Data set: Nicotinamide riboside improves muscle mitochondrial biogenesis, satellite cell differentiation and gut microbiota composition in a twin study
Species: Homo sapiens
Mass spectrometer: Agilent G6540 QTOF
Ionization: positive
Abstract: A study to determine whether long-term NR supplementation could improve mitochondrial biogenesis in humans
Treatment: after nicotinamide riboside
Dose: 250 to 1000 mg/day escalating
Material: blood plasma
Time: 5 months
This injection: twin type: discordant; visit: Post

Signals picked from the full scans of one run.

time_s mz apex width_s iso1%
94 963.642 3.5e3 3 54
95 490.291 3.3e3 4 29
95 244.155 3.3e3 4 19
98 257.150 2.9e3 4 -
98 151.144 5.9e4 2 7
98 76.076 4.1e4 3 3
98 166.073 1.3e4 3 10
99 258.109 4.2e3 3 14
101 304.212 2.1e4 4 17
101 143.118 3.9e3 4 -
103 232.155 1.1e5 3 11
103 181.053 5.7e3 3 -
104 266.176 8.5e3 4 23
104 526.293 4.3e3 4 22
104 245.150 3.2e3 4 -
105 502.293 4.9e3 5 39
106 177.103 1.3e4 3 16
107 160.076 1.6e4 3 12
107 540.365 3.9e3 4 33
107 512.335 3.4e3 6 29
108 438.298 3.1e3 4 23
109 480.308 3.4e3 4 28
109 228.196 2.5e3 106 -
111 144.982 8.2e3 104 -
111 310.311 3.7e3 108 -
112 312.131 4.1e3 4 -
113 478.292 7.7e3 4 25
113 146.980 4.2e3 104 -
114 271.093 9.5e3 4 11
114 243.134 3.7e3 4 17
114 199.083 4.1e3 4 -
114 540.366 3.1e3 4 -
115 454.294 3.4e3 4 18
116 240.102 6.8e3 4 16
116 626.302 3.4e3 4 38
118 526.293 2.8e4 4 31
118 548.274 6.2e3 4 32
120 528.306 4.2e3 4 26
120 179.118 4.7e3 7 12
121 502.293 3.3e4 4 29
121 352.165 3.6e3 4 26
122 524.275 7.3e3 4 29
122 512.335 2.9e4 6 25
123 504.306 6.7e3 5 29
123 482.323 1.3e4 4 22
125 252.160 2.4e3 4 17
125 480.308 2.1e4 4 26
125 303.074 6.9e3 5 21
126 265.119 1.2e5 4 13
126 287.101 4.3e4 5 15
126 309.156 1.6e4 5 -
126 551.211 7.3e3 4 27
126 130.050 4.5e3 4 -
126 310.164 3.2e3 4 -
129 298.115 2.6e3 4 -
129 478.293 4.3e4 4 24
129 500.275 1.1e4 5 29
129 955.579 2.9e3 3 52
133 454.293 1.8e4 4 21
133 476.275 7.3e3 4 23
134 130.061 5.5e3 4 -
135 160.133 1.4e5 4 10
135 218.139 9.1e4 4 11
138 138.055 3.4e4 4 8
139 103.955 3.3e3 103 -
144 137.071 2.2e4 4 8
145 130.159 3.2e3 108 -
148 284.295 3.0e3 107 -
153 260.149 3.0e3 5 19
155 160.133 5.4e3 5 13
155 276.183 2.8e3 4 21
164 198.128 2.8e3 109 -
172 121.051 8.6e3 103 -
185 150.113 5.1e3 5 -
188 118.086 4.7e3 100 -
188 84.911 3.1e3 4 -
192 145.050 4.2e3 6 -
193 204.124 1.3e6 5 10
193 85.028 3.5e3 5 -
194 144.102 2.6e3 6 -
197 542.731 6.0e3 7 -
197 242.079 5.9e3 4 13
198 458.770 4.6e3 7 9
198 794.616 2.8e3 7 -
199 81.988 3.6e3 9 -
199 626.693 3.2e3 7 11
199 544.730 3.2e3 7 -
199 1048.499 3.0e3 6 31
199 878.576 2.9e3 7 -
199 962.538 2.8e3 7 -
199 964.537 2.8e3 7 37
199 880.576 2.6e3 7 29
199 796.615 2.6e3 7 -
200 710.653 3.0e3 7 -
200 122.925 4.7e4 6 2
200 79.990 4.1e4 9 3
200 290.848 1.6e4 7 4
200 206.887 1.4e4 5 -
200 208.885 4.0e3 6 -
200 415.283 2.6e3 8 -
201 460.769 2.5e3 7 -
204 158.118 3.4e3 5 -
205 376.297 2.8e3 3 -
206 112.895 2.1e4 5 -
206 114.893 1.1e4 5 -
206 336.690 3.2e3 10 -
206 262.758 3.6e3 12 -
206 260.761 2.7e3 6 -
206 338.687 2.4e3 6 -
212 922.010 9.7e3 35 22
213 338.342 3.7e4 7 24
213 173.092 3.4e3 6 15
214 158.067 3.6e3 8 -
216 146.117 3.5e4 7 10
216 382.379 6.0e3 10 30
218 323.053 3.2e3 6 18
219 394.353 3.9e3 62 28
219 79.990 2.9e3 31 -
220 424.363 2.6e3 49 30
222 438.379 4.2e3 70 -
225 526.431 3.0e3 67 -
225 310.311 3.2e3 58 -
227 132.102 5.6e3 7 -
227 286.128 2.6e3 6 16
228 262.165 3.4e3 6 -
228 408.368 2.5e3 45 -
230 124.087 2.5e3 31 -
232 144.102 4.4e5 6 7
233 146.109 3.2e3 5 -
236 482.405 3.6e3 71 -
237 198.128 3.0e3 68 24
237 284.295 2.5e3 45 -
238 130.159 3.4e3 47 -
239 412.233 3.2e3 5 44
239 178.086 3.6e3 5 -
244 235.166 9.7e3 4 13
244 58.065 4.9e3 5 -
244 176.140 3.0e3 5 -
244 118.086 1.2e6 5 5
244 59.073 6.9e3 4 4
244 156.042 4.7e3 5 -
245 162.124 6.3e3 5 13
246 179.005 1.2e4 5 8
252 130.086 2.3e4 4 8
254 166.087 3.7e5 4 9
254 120.081 5.9e4 4 8
254 149.060 2.6e3 4 -
259 132.102 4.8e5 4 7
259 86.096 8.2e4 4 5
259 186.113 8.8e3 4 16
260 202.119 4.0e3 6 9
261 130.065 2.6e3 4 -
261 227.079 2.5e3 2 -
261 205.098 3.9e5 4 12
261 188.071 1.2e5 4 10
261 243.053 1.2e4 3 14
261 159.092 9.2e3 4 14
261 146.060 8.1e3 4 14
261 409.187 4.6e3 2 23
261 118.065 3.7e3 4 -
261 144.081 3.5e3 4 18
261 132.081 3.4e3 4 -
261 143.073 3.1e3 4 -
262 209.093 1.3e4 4 -
262 176.128 3.9e3 4 14
265 146.980 3.0e3 49 -
266 130.086 2.9e3 4 12
266 144.102 5.0e4 4 8
267 229.155 1.9e4 5 13
270 148.097 7.4e3 4 12
272 248.150 6.4e3 5 14
272 132.102 2.9e5 3 6
272 138.055 2.5e5 4 8
272 86.096 5.5e4 3 5
276 121.051 7.8e3 36 -
276 144.982 5.6e3 51 -
276 194.118 3.5e3 40 -
277 195.123 2.5e3 48 -
279 122.081 3.1e3 7 -
282 974.809 4.3e3 10 24
282 1382.733 3.0e3 9 -
283 132.003 2.5e3 7 -
283 226.952 8.6e4 5 4
283 90.977 7.8e4 6 1
283 158.964 3.4e4 5 4
283 362.925 1.7e4 6 7
283 430.912 1.5e4 7 9
283 294.939 1.4e4 6 5
283 498.900 1.0e4 9 10
283 566.887 8.6e3 10 10
283 634.874 7.4e3 9 10
283 105.042 4.5e3 11 -
283 282.119 3.4e3 4 19
284 64.016 3.1e4 10 3
284 702.861 7.2e3 10 14
284 770.848 5.3e3 11 13
285 906.823 5.0e3 11 18
286 838.835 5.5e3 11 16
287 1042.797 4.3e3 10 21
287 1246.759 3.4e3 10 28
287 1110.785 4.0e3 10 23
287 1314.745 3.0e3 9 31
287 1586.694 2.4e3 9 -
288 1178.770 4.1e3 10 23
292 161.129 6.2e3 5 13
293 150.058 1.3e4 2 -
294 160.097 3.9e3 3 -
298 203.140 7.6e3 3 -
299 144.982 5.2e3 13 -
302 213.000 6.7e3 4 -
302 761.048 3.0e3 3 -
302 593.022 2.7e3 3 25
303 403.010 5.8e3 3 16
303 783.031 2.4e3 3 27
305 180.049 2.7e3 4 -
307 438.379 2.7e3 128 -
307 118.086 1.4e5 3 5
307 72.081 3.5e4 2 5
307 148.097 2.7e3 2 11
308 162.113 3.4e6 3 7
308 184.095 1.1e4 3 10
308 323.218 3.3e3 3 -
309 116.071 3.0e5 4 5
309 70.065 2.9e4 4 5
309 160.034 6.0e3 3 -
309 138.053 4.6e3 3 -
312 173.091 2.5e3 4 -
313 130.086 2.5e3 2 -
314 229.155 1.1e4 7 -
315 205.068 5.0e3 4 -
320 182.081 6.7e4 3 12
320 165.055 6.1e3 3 9
320 136.075 5.6e3 3 -
320 220.036 4.2e3 3 -
320 430.162 3.1e3 14 30
320 226.045 2.5e3 4 -
322 132.102 2.5e3 4 -
323 276.145 3.7e3 3 10
323 195.122 2.7e3 63 -
325 383.117 6.8e4 12 15
325 360.324 7.3e3 16 -
325 144.102 3.2e3 4 -
327 104.071 7.8e3 17 -
328 198.097 5.3e3 15 14
329 173.092 1.1e4 4 10
329 195.075 2.7e3 2 -
331 203.053 2.2e5 12 8
331 219.027 1.5e4 13 9
331 385.122 2.8e3 13 -
332 141.066 8.7e3 3 8
333 456.223 1.3e4 3 20
333 194.118 5.0e3 84 -
335 126.022 1.1e4 3 -
335 523.047 5.9e3 2 -
335 398.032 4.9e3 3 -
335 420.015 2.8e3 3 -
335 251.037 2.5e3 3 -
337 169.986 3.7e3 5 -
337 339.155 4.0e3 2 17
340 64.016 7.2e3 4 -
340 162.113 9.1e3 3 -
340 224.128 8.5e3 4 14
340 226.951 3.0e3 2 -
341 217.155 4.6e3 3 -
343 426.213 1.0e5 2 23
343 412.197 1.5e4 3 23
343 104.071 7.7e3 6 -
344 122.081 1.2e5 5 5
346 325.176 3.0e3 3 -
347 132.077 5.8e5 2 4
347 263.147 4.6e4 2 -
347 154.059 1.1e4 2 -
349 442.208 3.1e3 4 34
350 428.192 6.3e3 2 -
351 122.081 7.6e4 5 6
351 90.055 4.6e4 2 4
351 104.071 5.3e3 5 7
351 217.130 1.0e4 2 10
352 189.123 6.2e3 2 -
354 129.066 1.4e5 3 6
354 83.060 4.3e3 3 -
355 118.061 2.1e4 3 5
359 120.065 9.8e4 2 -
359 74.060 1.4e4 3 -
359 102.055 7.5e3 3 -
359 56.049 3.0e3 3 -
361 175.108 5.6e3 3 15
365 442.207 9.9e3 3 26
365 134.081 8.0e3 3 -
367 122.081 6.2e4 5 -
367 76.039 1.7e4 2 -
367 104.071 4.3e3 6 -
367 367.151 3.1e3 2 14
370 269.125 4.9e3 3 -
376 166.053 2.9e3 3 -
378 229.119 3.9e3 6 -
378 365.106 3.0e3 3 16
379 147.077 6.5e5 4 6
379 130.050 1.5e5 4 6
379 169.059 2.3e4 3 -
379 84.045 7.7e3 4 -
379 101.071 5.0e3 4 -
379 185.033 4.1e3 3 -
379 191.114 3.6e3 4 -
379 342.063 2.8e3 2 -
379 477.163 2.7e3 3 -
379 410.050 2.6e3 4 25
379 478.038 2.4e3 4 28
379 191.041 3.4e3 5 -
379 347.065 2.5e3 4 -
381 106.050 5.1e3 3 -
382 122.081 2.0e4 38 -
382 190.119 3.3e3 3 -
382 188.176 4.3e3 3 20
384 368.999 4.3e3 19 17
385 258.111 7.2e4 3 9
385 133.061 2.8e4 3 6
385 715.007 2.8e3 10 33
385 479.069 2.7e3 2 -
386 315.080 1.4e4 7 14
386 1038.029 8.6e3 7 79
387 293.099 1.5e5 5 11
387 347.017 3.2e4 8 15
387 346.010 1.6e4 8 -
387 693.026 1.2e4 7 28
387 160.061 3.3e3 6 15
387 691.021 3.0e3 7 -
387 345.022 2.6e3 9 -
387 147.113 9.1e3 4 10
387 1037.026 4.1e3 7 -
388 692.020 1.0e4 7 -
389 170.093 1.1e5 6 8
390 124.087 7.1e3 6 -
391 442.208 1.6e4 3 23
392 148.061 1.7e4 3 7
393 176.104 1.5e5 3 7
393 159.077 3.5e4 3 8
393 522.112 5.3e3 3 20
393 113.071 3.1e3 2 -
393 521.106 2.9e3 3 -
395 203.151 2.4e4 3 11
395 353.135 7.9e3 2 16
404 217.082 2.0e4 3 10
412 175.144 8.6e3 3 10
417 189.160 1.1e4 4 9
419 110.071 9.8e3 4 10
419 178.059 2.9e3 4 -
419 156.077 1.9e5 4 7
420 161.129 2.9e4 2 13
422 189.135 2.4e3 3 -
424 170.093 5.4e4 4 9
425 339.155 2.6e3 4 20
429 175.119 1.5e5 3 9
437 175.119 4.9e3 3 -
437 147.113 1.2e5 2 7
437 130.086 1.7e4 3 7
441 133.097 2.9e4 3 7
441 116.070 7.8e3 3 11
441 115.086 3.6e3 3 -
456 151.035 7.9e3 4 16
461 349.018 7.6e3 3 16
475 241.032 3.1e3 4 -
477 293.098 2.5e4 3 13
488 167.013 9.9e3 8 5
488 125.986 9.1e3 7 -
489 255.944 6.1e3 7 -
489 214.918 4.4e3 7 -
504 420.006 3.3e3 4 -
619 192.138 3.7e3 174 -
633 195.123 4.8e3 45 17
636 436.342 2.9e3 92 32
637 391.284 7.4e3 133 31
642 663.454 7.2e3 4 41
642 537.536 2.5e3 5 39
662 605.388 4.9e3 21 -
666 604.384 1.3e4 21 -
746 604.383 1.3e4 3 38
